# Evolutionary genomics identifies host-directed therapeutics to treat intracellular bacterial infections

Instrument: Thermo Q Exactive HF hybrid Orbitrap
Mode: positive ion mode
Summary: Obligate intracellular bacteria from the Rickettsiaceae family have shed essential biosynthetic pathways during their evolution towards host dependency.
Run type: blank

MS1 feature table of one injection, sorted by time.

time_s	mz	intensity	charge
313	213.2116	7.6e4	-
313	214.9727	7.3e4	-
314	214.1452	1.5e5	-
314	204.0979	4.8e5	-
314	196.1597	3.2e5	-
315	508.3035	6.4e5	1
315	528.2720	2.0e5	-
315	214.0694	1.2e5	-
315	120.0556	1.2e5	-
315	164.0918	7.9e4	-
315	312.1553	7.1e4	-
315	420.3321	6.4e4	-
316	185.0921	2.1e5	-
316	129.1022	1.1e5	-
316	212.1755	7.4e4	-
316	84.0808	1.1e6	-
316	287.2328	4.0e5	1
316	506.2879	1.5e5	-
316	504.2721	1.4e5	1
316	198.1600	1.3e5	-
316	502.2926	1.2e5	1
316	551.3813	6.3e5	1
316	556.3590	7.1e4	-
317	132.3475	2.3e5	-
317	567.3549	1.0e5	-
317	107.1419	6.3e4	-
317	60.0639	8.7e5	-
317	132.3507	1.5e5	-
318	60.0810	3.6e5	-
318	214.0698	1.4e5	-
318	587.4520	1.1e5	-
318	124.0757	1.0e5	-
318	85.0760	8.7e4	-
318	651.3067	6.8e4	-
318	170.1287	6.4e4	-
318	84.0808	1.1e6	-
318	80.0495	7.6e5	-
318	487.3528	9.4e4	-
318	102.0550	8.6e4	-
318	86.0964	6.2e5	-
318	158.1539	5.9e5	-
318	72.0808	5.2e5	-
318	480.2722	2.3e5	1
318	235.1005	6.6e4	-
319	131.1179	3.7e5	-
319	196.1611	2.4e5	-
319	176.1030	1.4e5	-
319	197.1676	1.3e5	-
319	174.1601	6.5e4	-
320	60.0639	8.0e5	-
320	142.0975	2.3e5	-
320	160.1161	2.2e5	-
320	496.3397	6.6e4	-
320	86.0964	6.7e5	-
320	214.1478	1.5e5	-
320	619.4445	1.1e5	1
320	108.0444	6.6e4	-
321	60.0639	9.4e5	-
321	577.3841	7.9e5	1
321	88.0757	7.7e5	-
321	111.0553	2.0e5	-
321	196.2208	9.3e4	-
321	262.0857	7.0e4	-
321	139.0866	1.0e5	-
321	522.3554	8.3e4	-
321	138.9953	7.8e4	-
322	214.1120	1.1e5	-
322	153.0658	7.2e4	-
323	160.0228	1.0e5	-
323	143.0815	1.0e5	-
323	482.3243	1.9e5	-
323	214.0703	1.4e5	-
323	258.1701	6.3e4	-
324	196.1870	6.3e4	-
325	88.0757	7.3e5	-
325	254.2226	1.7e5	-
325	173.0922	9.5e4	-
325	199.1077	6.5e4	-
325	136.0618	6.5e5	1
325	60.0576	3.1e5	-
325	196.1800	2.5e5	-
325	184.1444	7.5e4	-
325	201.1234	7.2e4	-
325	277.9651	6.3e4	-
326	251.0000	6.3e4	-
326	157.0608	7.7e4	-
326	86.0964	7.5e5	1
326	115.0754	1.9e5	-
326	179.0637	6.7e4	-
327	88.0757	8.7e5	-
327	136.0618	6.3e5	-
327	90.0550	4.6e5	-
327	509.3344	1.3e5	-
327	279.1589	1.0e5	-
327	116.0706	6.7e5	-
327	287.2328	3.1e5	1
327	486.3463	1.1e5	-
327	154.0862	6.7e4	-
327	210.1123	6.6e4	-
328	202.1801	3.7e5	-
328	148.0968	2.2e5	-
328	132.3507	1.5e5	-
328	176.1030	1.3e5	-
328	196.1874	6.7e4	-
328	551.3814	7.6e5	1
328	132.3475	2.2e5	-
328	567.3553	1.8e5	1
328	619.2942	6.9e4	-
328	550.3746	6.4e4	-
328	84.0808	8.2e5	-
328	130.0863	2.6e5	-
328	87.0441	7.1e4	-
329	214.1131	7.7e4	-
329	68.1295	5.8e5	-
329	136.0618	5.2e5	-
329	159.0304	1.4e5	-
329	156.1132	9.3e4	-
329	74.0978	7.0e4	-
330	84.1259	2.8e5	-
330	214.0738	2.3e5	-
330	214.0311	1.6e5	-
330	143.1853	1.2e5	-
330	66.1155	5.2e5	-
330	210.1003	1.9e5	-
330	86.1292	1.7e5	-
330	141.1134	7.0e4	-
330	208.1541	6.7e4	-
331	154.0443	7.7e5	1
331	619.4439	1.6e5	-
331	180.1180	1.2e5	-
331	496.3394	7.5e4	-
331	280.2944	6.8e4	-
331	127.0727	9.5e5	-
331	133.0720	3.0e5	-
331	90.0662	7.3e4	-
331	160.2006	6.7e4	-
331	577.3839	8.0e5	1
331	535.3373	7.9e4	-
332	155.0539	3.9e5	-
332	153.0506	1.2e5	-
332	76.0757	6.1e5	-
332	196.2188	9.0e4	-
333	60.0446	9.6e5	-
333	482.3237	1.7e5	1
333	214.1449	1.4e5	-
333	241.2275	1.0e5	-
334	259.1476	8.5e4	-
334	132.1019	1.1e6	-
334	60.0642	9.3e5	-
335	141.9586	1.1e5	-
336	502.2926	1.4e5	1
336	125.0709	2.7e5	-
337	88.0757	7.6e5	-
337	90.0913	8.4e5	-
337	116.0706	5.8e5	-
337	487.3524	1.7e5	-
337	99.0553	1.0e5	-
337	480.3084	7.4e4	-
338	132.0768	1.6e5	-
338	166.0526	6.6e4	-
338	160.1332	2.3e5	-
339	72.0808	4.2e5	-
339	180.1180	1.7e5	-
339	60.0639	1.1e6	-
339	80.0495	5.8e5	-
340	137.1414	9.9e5	-
340	84.0808	5.8e5	-
340	214.1220	6.4e4	-
340	132.1019	1.0e6	-
340	117.1022	1.5e5	-
340	126.0601	8.3e4	-
341	72.0808	4.8e5	-
341	60.0576	3.6e5	-
341	77.0901	2.7e5	-
341	74.0713	8.5e4	-
341	214.0283	8.0e4	-
341	296.2066	6.6e4	-
341	144.0706	3.3e5	-
341	196.1865	7.6e4	-
341	136.1351	2.4e5	-
341	236.1140	1.9e5	-
342	60.0639	1.0e6	-
342	90.0550	4.1e5	-
342	490.2859	8.5e4	-
342	425.9575	7.2e4	-
343	72.0808	5.1e5	-
343	60.0639	9.2e5	-
343	196.1213	6.4e4	-
344	86.0964	6.7e5	-
344	130.0975	2.7e5	-
344	509.3343	2.5e5	1
344	119.1308	2.3e5	-
344	486.3464	1.5e5	-
344	412.9625	7.8e4	-
344	185.1648	7.9e5	1
344	136.1352	5.7e5	-
344	135.1289	4.1e5	-
344	239.9812	1.2e5	-
344	386.2383	7.3e4	-
344	182.9851	4.5e5	-
